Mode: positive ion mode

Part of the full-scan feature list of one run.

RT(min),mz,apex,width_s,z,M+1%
17.05,539.523,2.7e1,4,-,-
17.05,735.715,1.5e1,4,-,-
17.06,633.608,4.7e1,6,-,-
17.06,273.167,4.2e1,6,-,-
17.06,617.573,4.1e1,8,-,-
17.06,706.701,3.8e1,5,-,-
17.06,534.498,3.6e1,6,-,-
17.06,716.701,3.1e1,4,-,-
17.06,523.506,2.9e1,7,-,-
17.06,529.455,2.7e1,6,-,-
17.06,583.620,2.6e1,5,-,-
17.06,226.960,1.9e1,5,-,-
17.06,705.743,1.2e1,5,-,-
17.06,512.520,3.3e1,10,-,-
17.06,521.483,2.3e1,5,-,-
17.06,506.482,2.1e1,3,-,-
17.06,780.732,1.1e1,5,-,-
17.07,575.527,3.8e1,6,-,-
17.07,547.491,3.4e1,8,-,-
17.07,541.561,1.8e1,6,-,-
17.07,514.542,1.7e1,3,-,-
17.07,729.671,1.7e1,5,-,-
17.08,535.498,3.7e1,20,-,-
17.08,519.472,3.0e1,3,-,-
17.08,569.587,2.7e1,11,-,-
17.08,369.398,1.7e1,4,-,-
17.09,672.646,4.5e1,7,-,-
17.09,526.529,4.2e1,10,-,-
17.09,599.526,2.5e1,6,-,-
17.09,733.711,2.0e1,3,-,-
17.09,158.969,1.7e1,7,-,-
17.10,603.560,5.0e1,10,-,-
17.10,716.696,3.3e1,7,-,-
17.10,505.432,1.4e1,3,-,-
17.10,748.534,1.3e1,3,-,-
17.10,107.968,1.0e1,7,-,-
17.11,146.984,4.8e1,18,-,-
17.11,540.552,4.7e1,9,-,-
17.11,413.272,3.6e1,13,-,-
17.11,698.645,3.3e1,6,-,-
17.11,653.662,3.1e1,6,-,-
17.11,598.614,3.0e1,5,-,-
17.12,574.528,4.6e1,3,-,-
17.12,587.529,3.6e1,10,-,-
17.12,182.191,3.6e1,6,-,-
17.12,273.172,3.5e1,18,-,-
17.12,573.509,3.3e1,14,-,-
17.12,611.531,2.9e1,3,-,-
17.12,129.990,2.7e1,17,-,-
17.12,734.735,2.5e1,6,-,-
17.12,149.024,1.6e1,3,-,-
17.12,111.021,1.2e1,14,-,-
17.12,589.552,4.9e1,11,-,-
17.12,586.531,3.4e1,7,-,-
17.12,532.495,2.4e1,4,-,-
17.12,740.685,2.2e1,6,-,-
17.12,490.444,1.1e1,4,-,-
17.12,190.902,9.1e0,4,-,-
17.13,680.690,4.5e1,6,-,-
17.13,521.490,3.9e1,9,-,-
17.13,551.532,3.6e1,5,-,-
17.13,537.514,3.2e1,5,-,-
17.13,712.665,2.7e1,5,-,-
17.13,438.391,1.7e1,5,-,-
17.13,725.651,1.0e1,5,-,-
17.13,476.420,9.1e0,5,-,-
17.13,502.469,6.3e0,4,-,-
17.14,548.516,4.8e1,17,-,-
17.14,664.481,4.6e1,4,-,-
17.14,600.538,4.1e1,4,-,-
17.14,615.562,3.8e1,9,-,-
17.14,629.582,3.4e1,6,-,-
17.14,736.541,2.6e1,2,-,-
17.14,124.091,1.2e1,5,-,-
17.15,567.579,3.7e1,6,-,-
17.15,215.131,2.4e1,6,-,-
17.15,514.523,1.8e1,7,-,-
17.16,553.549,4.4e1,11,-,-
17.16,560.516,4.1e1,10,-,-
17.16,556.575,3.2e1,5,-,-
17.16,669.634,3.1e1,4,-,-
17.16,714.686,3.1e1,8,-,-
17.16,467.435,1.4e1,4,-,-
17.16,149.933,1.2e1,7,-,-
17.16,451.403,1.0e1,4,-,-
17.17,522.502,4.9e1,10,-,-
17.17,685.205,3.8e1,6,1,58
17.17,559.499,3.0e1,8,-,-
17.17,505.456,2.5e1,8,-,-
17.17,442.311,1.8e1,6,-,-
17.17,770.734,1.8e1,5,-,-
17.17,561.510,3.6e1,5,-,-
17.17,539.530,3.5e1,5,-,-
17.17,526.430,2.3e1,6,-,-
17.17,685.647,2.2e1,9,-,-
17.17,491.434,2.1e1,7,-,-
17.17,158.970,2.1e1,3,-,-
17.18,656.618,4.3e1,8,-,-
17.18,684.209,3.8e1,8,-,-
17.18,685.215,3.5e1,8,-,-
17.18,496.485,3.3e1,5,-,-
17.18,715.674,2.5e1,10,-,-
17.18,529.449,2.4e1,4,-,-
17.18,745.722,2.1e1,4,-,-
17.18,513.516,1.7e1,4,-,-
17.19,700.651,4.4e1,4,-,-
17.19,603.571,4.3e1,4,-,-
17.19,560.512,4.3e1,6,-,-
17.19,684.636,3.7e1,8,-,-
17.19,419.323,3.3e1,12,-,-
17.19,583.596,3.2e1,4,-,-
17.19,441.311,3.0e1,6,-,-
17.19,533.478,2.7e1,3,-,-
17.19,740.696,2.6e1,10,-,-
17.19,229.144,1.7e1,14,-,-
17.19,500.521,1.5e1,7,-,-
17.19,712.245,1.4e1,3,-,-
17.20,523.502,3.4e1,5,-,-
17.20,613.552,3.1e1,3,-,-
17.20,559.485,3.0e1,4,-,-
17.21,628.576,4.3e1,5,-,-
17.21,399.321,3.1e1,8,-,-
17.21,626.660,3.1e1,4,-,-
17.21,699.655,2.5e1,5,-,-
17.21,112.089,2.4e1,23,-,-
17.21,483.464,1.6e1,3,-,-
17.22,544.480,2.7e1,6,-,-
17.23,182.192,4.4e1,16,-,-
17.23,629.574,3.8e1,6,-,-
17.23,641.577,3.3e1,4,-,-
17.23,675.659,3.1e1,6,-,-
17.23,543.448,1.9e1,3,-,-
17.23,487.374,3.2e1,10,-,-
17.23,569.471,1.7e1,4,-,-
17.23,763.535,1.4e1,4,-,-
17.24,510.504,3.8e1,6,-,-
17.24,627.576,3.6e1,4,-,-
17.24,517.447,3.0e1,7,-,-
17.24,732.721,2.6e1,4,-,-
17.24,697.624,2.2e1,3,-,-
17.24,621.445,1.6e1,4,-,-
17.25,563.534,4.8e1,15,-,-
17.25,617.569,4.8e1,9,-,-
17.25,524.520,4.6e1,5,-,-
17.25,628.587,4.2e1,5,-,-
17.25,273.172,3.9e1,4,-,-
17.25,525.510,3.6e1,4,-,-
17.25,702.698,3.3e1,8,-,-
17.25,699.230,1.7e1,4,-,-
17.26,563.524,4.6e1,5,-,-
17.26,534.505,4.6e1,9,-,-
17.26,671.620,3.1e1,5,-,-
17.26,497.483,2.4e1,4,-,-
17.27,554.560,5.1e1,7,-,-
17.27,561.522,3.9e1,4,-,-
17.27,573.513,3.1e1,7,-,-
17.27,443.336,2.6e1,4,-,-
17.27,623.514,1.9e1,4,-,-
17.27,754.757,1.8e1,4,-,-
17.27,421.348,1.5e1,7,-,-
17.27,282.221,9.1e0,3,-,-
17.27,171.156,7.2e0,4,-,-
17.28,581.568,4.7e1,10,-,-
17.28,519.466,3.6e1,15,-,-
17.28,547.494,3.5e1,13,-,-
17.28,520.487,3.0e1,5,-,-
17.28,680.669,5.0e1,10,-,-
17.28,567.564,4.5e1,12,-,-
17.28,693.677,4.0e1,5,-,-
17.28,687.643,2.5e1,3,-,-
17.28,742.721,2.2e1,5,-,-
17.28,541.542,2.1e1,3,-,-
17.28,738.682,2.1e1,5,-,-
17.28,557.586,1.7e1,5,-,-
17.29,591.564,4.9e1,3,-,-
17.29,656.609,4.2e1,6,-,-
17.29,673.633,3.1e1,6,-,-
17.29,475.407,1.6e1,5,-,-
17.30,640.607,4.7e1,3,-,-
17.30,643.583,4.5e1,5,-,-
17.30,546.495,4.1e1,6,-,-
17.30,496.474,3.9e1,8,-,-
17.30,657.607,3.0e1,6,-,-
17.30,684.634,2.7e1,5,-,-
17.30,466.428,1.9e1,4,-,-
17.30,124.091,1.2e1,4,-,-
17.31,702.684,3.9e1,5,-,-
17.31,572.523,3.1e1,6,-,-
17.31,523.500,2.2e1,4,-,-
17.31,391.292,2.2e1,4,-,-
17.32,558.498,3.2e1,6,-,-
17.32,559.495,3.0e1,6,-,-
17.32,728.682,3.0e1,7,-,-
17.32,545.488,2.7e1,2,-,-
17.32,494.472,2.7e1,9,-,-
17.32,498.503,2.3e1,4,-,-
17.32,719.724,2.1e1,5,-,-
17.32,764.538,1.6e1,6,-,-
17.33,602.567,5.0e1,5,-,-
17.33,659.621,4.5e1,6,-,-
